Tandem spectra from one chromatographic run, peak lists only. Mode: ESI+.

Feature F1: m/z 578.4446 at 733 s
117.091, 100 / 175.132, 44 / 233.178, 45 / 351.054, 81 / 352.056, 33 / 353.062, 31 / 393.101, 34 / 425.071, 33 / 499.091, 29 / 501.099, 34

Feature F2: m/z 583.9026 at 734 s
117.091, 8 / 175.130, 3 / 233.175, 4 / 331.206, 3 / 332.208, 3 / 581.133, 15 / 581.362, 3 / 582.133, 9 / 582.377, 4 / 583.894, 100

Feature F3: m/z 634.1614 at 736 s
223.062, 48 / 225.045, 31 / 300.063, 23 / 301.058, 42 / 355.068, 24 / 356.068, 41 / 357.068, 100 / 358.067, 70 / 359.061, 32 / 361.024, 25

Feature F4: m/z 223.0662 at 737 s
119.043, 23 / 122.093, 20 / 163.079, 22 / 169.112, 18 / 189.025, 22 / 191.002, 64 / 192.010, 36 / 207.030, 100 / 208.033, 28 / 209.010, 93

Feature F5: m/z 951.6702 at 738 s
99.082, 3 / 157.123, 5 / 316.943, 3 / 621.542, 6 / 633.089, 4 / 635.512, 4 / 822.504, 5 / 947.728, 5 / 948.393, 3 / 951.658, 100

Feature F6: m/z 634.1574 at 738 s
223.066, 19 / 224.065, 21 / 225.057, 19 / 287.007, 22 / 300.061, 19 / 301.056, 23 / 356.070, 46 / 357.065, 45 / 358.068, 51 / 634.152, 100

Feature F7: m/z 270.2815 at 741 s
126.090, 9 / 140.109, 23 / 167.116, 26 / 168.100, 31 / 169.084, 10 / 169.109, 8 / 207.148, 19 / 225.160, 100 / 226.147, 22 / 270.277, 15

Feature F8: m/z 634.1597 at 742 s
225.056, 58 / 227.041, 30 / 287.005, 39 / 300.060, 44 / 301.064, 29 / 355.067, 40 / 356.068, 62 / 357.069, 100 / 358.065, 86 / 359.063, 48

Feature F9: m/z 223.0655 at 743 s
134.009, 18 / 165.022, 17 / 167.987, 17 / 171.013, 18 / 191.002, 82 / 192.995, 28 / 194.998, 19 / 207.028, 100 / 208.025, 45 / 209.012, 77

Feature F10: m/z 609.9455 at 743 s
117.093, 39 / 175.132, 36 / 223.060, 22 / 233.175, 30 / 299.064, 33 / 355.070, 100 / 356.069, 27 / 359.022, 24 / 593.331, 23 / 594.344, 20

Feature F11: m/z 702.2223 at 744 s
223.062, 41 / 281.051, 28 / 285.009, 34 / 299.061, 48 / 341.017, 22 / 355.070, 100 / 356.070, 34 / 357.068, 21 / 359.028, 37 / 429.090, 23

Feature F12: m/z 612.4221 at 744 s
117.092, 7 / 223.063, 7 / 285.013, 5 / 299.065, 5 / 355.069, 13 / 356.073, 5 / 371.104, 4 / 593.333, 6 / 594.337, 5 / 612.415, 100

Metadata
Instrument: maXis
Run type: standard
Material: viscosin
Project: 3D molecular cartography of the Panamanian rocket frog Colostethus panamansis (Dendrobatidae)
